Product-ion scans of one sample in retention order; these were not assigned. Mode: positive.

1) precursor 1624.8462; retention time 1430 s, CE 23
# tall
202.089, 545.118, 586.981, 624.652, 898.905, 1021.976, 1515.538

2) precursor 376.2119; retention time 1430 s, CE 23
# tall
65.937, 88.978, 101.137, 136.945, 156.983, 228.963, 294.676

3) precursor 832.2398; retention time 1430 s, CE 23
# tall
355.070
# medium
221.085, 228.972, 239.096, 281.050, 299.062, 355.096, 359.029, 415.039, 429.088, 503.107, 747.161
# short
305.881, 616.034

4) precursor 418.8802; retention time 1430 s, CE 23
# tall
102.105, 276.036, 282.906, 356.255

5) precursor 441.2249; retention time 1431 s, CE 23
# tall
441.225
# medium
202.077
# short
74.880, 94.067, 156.008, 228.959, 228.972, 266.304

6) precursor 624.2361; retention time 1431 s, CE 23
# tall
202.078
# medium
66.976, 128.080, 228.962, 228.974

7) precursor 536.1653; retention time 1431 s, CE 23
# tall
202.078
# medium
69.050, 138.825, 138.832, 161.075, 203.082, 231.130, 281.051, 299.062, 325.251, 340.804

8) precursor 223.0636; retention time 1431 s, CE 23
# tall
202.078, 223.064
# medium
176.926, 203.082

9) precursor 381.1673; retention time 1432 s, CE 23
# tall
202.078, 381.167
# medium
228.967
# short
59.037, 67.892, 88.905, 92.984, 129.024, 323.361

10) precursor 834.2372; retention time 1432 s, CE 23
# tall
202.078, 356.072
# medium
164.976, 196.840, 209.950, 228.968, 273.008, 333.654, 585.819, 669.115

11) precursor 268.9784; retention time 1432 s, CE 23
# tall
202.078
# medium
59.982, 71.887, 72.948, 217.937, 228.966, 265.167, 268.979

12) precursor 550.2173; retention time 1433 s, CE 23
# tall
202.078
# medium
99.109, 279.215, 322.820

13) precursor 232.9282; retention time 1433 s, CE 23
# tall
202.078
# medium
52.957, 228.969

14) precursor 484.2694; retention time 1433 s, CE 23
# tall
53.929, 119.982, 219.001, 228.964, 356.790, 484.274

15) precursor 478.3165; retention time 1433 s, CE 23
# tall
56.316, 74.064, 79.473, 81.742, 85.220, 86.636, 163.238, 218.889, 231.421, 249.261, 303.443

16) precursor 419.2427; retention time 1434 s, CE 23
# tall
75.952, 228.963, 291.127, 402.474

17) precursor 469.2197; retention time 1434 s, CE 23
# tall
228.961, 469.219
# medium
76.929, 78.873, 82.093, 87.899, 215.093, 219.011, 228.976

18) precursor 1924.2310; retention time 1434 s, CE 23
# tall
165.550, 235.288, 260.177, 266.428, 398.055, 435.496, 701.739, 811.938, 847.892, 975.773, 1172.953, 1224.029, 1431.038, 1463.849

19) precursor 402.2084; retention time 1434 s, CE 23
# tall
57.985, 59.089, 79.982, 163.136, 181.008, 228.963, 315.675

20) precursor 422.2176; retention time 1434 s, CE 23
# tall
84.151, 89.124, 149.373, 152.607, 158.319, 166.770, 198.475, 228.970

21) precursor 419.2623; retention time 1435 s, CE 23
# tall
73.000, 76.987, 86.896, 121.090, 228.968, 289.117

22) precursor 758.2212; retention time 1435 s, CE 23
# tall
281.051, 299.062, 355.070, 359.029, 415.036, 429.088, 503.108
# medium
149.045, 202.066, 221.085, 225.043, 228.970, 239.095, 341.018

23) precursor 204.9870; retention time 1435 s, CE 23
# tall
204.987
# medium
154.829, 156.119, 176.894, 200.054, 202.066

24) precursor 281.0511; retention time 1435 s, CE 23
# tall
255.925, 281.051

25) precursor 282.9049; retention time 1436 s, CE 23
# tall
58.216, 59.731, 59.810, 60.738, 71.991, 93.620, 103.790, 106.877, 123.513, 132.537, 138.631, 155.425, 196.736

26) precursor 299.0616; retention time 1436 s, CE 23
# tall
83.114, 186.101, 193.997, 214.001, 225.129, 261.794, 284.915

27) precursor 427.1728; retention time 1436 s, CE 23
# tall
202.089, 427.172
# medium
182.099, 187.106, 191.119, 226.770, 347.676

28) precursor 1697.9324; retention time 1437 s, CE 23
# tall
160.410, 188.182, 208.616, 532.998, 618.942, 624.100, 624.629, 743.401

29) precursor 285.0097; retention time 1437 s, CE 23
# tall
67.063, 91.910, 137.103, 139.989, 174.139, 213.084

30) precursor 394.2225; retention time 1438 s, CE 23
# tall
140.163, 159.833, 228.965, 244.825

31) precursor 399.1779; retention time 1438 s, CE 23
# tall
399.177
# short
79.898, 80.023, 104.913, 188.967, 199.073, 228.959, 228.972, 362.028

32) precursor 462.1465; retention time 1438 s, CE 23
# tall
202.089, 228.963, 309.099, 376.406

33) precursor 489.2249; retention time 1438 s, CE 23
# tall
489.225
# medium
228.968
# short
113.042, 113.153, 304.958, 400.984, 418.998, 447.393

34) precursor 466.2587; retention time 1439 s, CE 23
# tall
113.118, 156.083, 159.884, 412.375

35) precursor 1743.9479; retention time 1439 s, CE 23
# tall
164.277, 192.096, 286.729, 431.599, 445.858, 524.481, 698.192, 718.663, 899.862, 981.232, 1094.443, 1466.497

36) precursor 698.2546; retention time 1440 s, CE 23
# tall
202.089, 228.962, 270.921, 501.348

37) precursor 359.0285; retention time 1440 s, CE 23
# tall
120.113, 122.891, 202.089, 228.970, 254.053

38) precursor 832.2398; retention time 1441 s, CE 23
# tall
355.070
# medium
202.089, 221.085, 239.095, 281.052, 299.062, 415.038, 429.090, 609.581
# short
91.923, 309.252

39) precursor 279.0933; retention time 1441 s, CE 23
# tall
279.093
# short
160.040, 193.981, 220.071, 228.970

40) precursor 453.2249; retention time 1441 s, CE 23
# tall
453.224
# medium
67.892, 78.083, 86.053, 91.095, 97.114, 188.935, 253.045, 282.340, 373.150

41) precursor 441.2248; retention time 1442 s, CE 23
# tall
441.224
# short
50.050, 113.028, 228.966, 299.732, 309.321, 338.915, 343.988, 409.480, 421.974

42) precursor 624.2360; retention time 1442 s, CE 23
# tall
153.124, 165.842, 184.196, 228.971, 306.180, 357.324, 382.884, 388.744, 443.052, 464.554, 543.181, 551.081, 588.921

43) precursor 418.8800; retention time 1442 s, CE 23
# tall
173.883, 179.030, 213.080, 228.969, 235.266, 239.850, 294.102, 304.245, 418.884

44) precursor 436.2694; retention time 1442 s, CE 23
# tall
51.939, 82.041, 126.939, 184.899, 213.232, 233.108, 334.880, 343.283

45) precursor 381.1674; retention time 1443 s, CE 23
# tall
381.167
# short
96.094, 116.116, 152.153, 228.961, 301.897

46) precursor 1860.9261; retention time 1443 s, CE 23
# tall
269.254, 506.100, 540.629

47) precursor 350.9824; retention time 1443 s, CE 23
# tall
90.977, 103.034, 189.142, 190.974, 202.066, 228.968, 232.016, 248.031, 269.052, 282.905

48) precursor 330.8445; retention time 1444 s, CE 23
# tall
70.992, 71.881, 77.075, 88.978, 102.899, 152.803, 202.066, 302.095, 308.282

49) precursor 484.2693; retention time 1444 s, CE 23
# tall
96.883, 97.971, 213.222, 228.967, 395.985, 414.380, 416.731, 484.275

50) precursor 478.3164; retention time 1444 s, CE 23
# tall
60.042, 147.932, 168.898, 198.906, 228.960, 269.738, 309.379, 402.760, 448.653

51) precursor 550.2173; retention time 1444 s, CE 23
# tall
121.124, 197.911, 202.066, 350.315, 445.796

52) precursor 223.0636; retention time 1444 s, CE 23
# tall
223.063
# medium
67.889, 93.858, 184.961

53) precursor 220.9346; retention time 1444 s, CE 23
# tall
90.977, 202.066
# medium
51.071, 102.908, 193.122

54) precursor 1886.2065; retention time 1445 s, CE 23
# tall
150.371, 228.961, 606.031, 711.756, 743.957, 843.065, 874.580

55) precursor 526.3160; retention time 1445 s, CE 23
# tall
228.970
# medium
93.938, 202.066, 204.960, 226.848, 444.980, 479.767

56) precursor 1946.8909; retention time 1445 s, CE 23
# tall
228.968
# medium
155.757, 162.901, 180.559, 193.109, 221.206, 265.728, 302.372, 474.680, 655.872, 1129.849, 1413.413, 1801.661

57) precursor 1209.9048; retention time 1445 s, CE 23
# tall
228.963, 299.878, 441.674, 493.863, 1127.488

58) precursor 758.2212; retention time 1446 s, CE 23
# tall
281.051, 299.062, 355.070, 359.028, 415.037, 429.089, 503.108
# medium
149.045, 221.085, 228.958, 228.971, 239.095, 341.019
# short
167.056

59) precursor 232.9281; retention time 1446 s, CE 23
# tall
88.003, 155.192, 228.961

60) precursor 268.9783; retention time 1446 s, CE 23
# tall
202.078
# medium
52.980, 53.977, 117.050, 195.167, 196.764

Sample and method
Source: Homo sapiens
Instrument: Thermo Orbitrap Exploris 240
Preparation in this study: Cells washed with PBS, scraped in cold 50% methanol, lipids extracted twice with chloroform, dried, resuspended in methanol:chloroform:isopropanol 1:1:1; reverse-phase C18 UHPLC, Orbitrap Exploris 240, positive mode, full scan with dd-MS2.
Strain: HFF-hTERT fibroblasts
Treatment: HCMV infection (TB40/E-GFP)
Material: cultured fibroblast cells
Time: 24 hours post infection
Data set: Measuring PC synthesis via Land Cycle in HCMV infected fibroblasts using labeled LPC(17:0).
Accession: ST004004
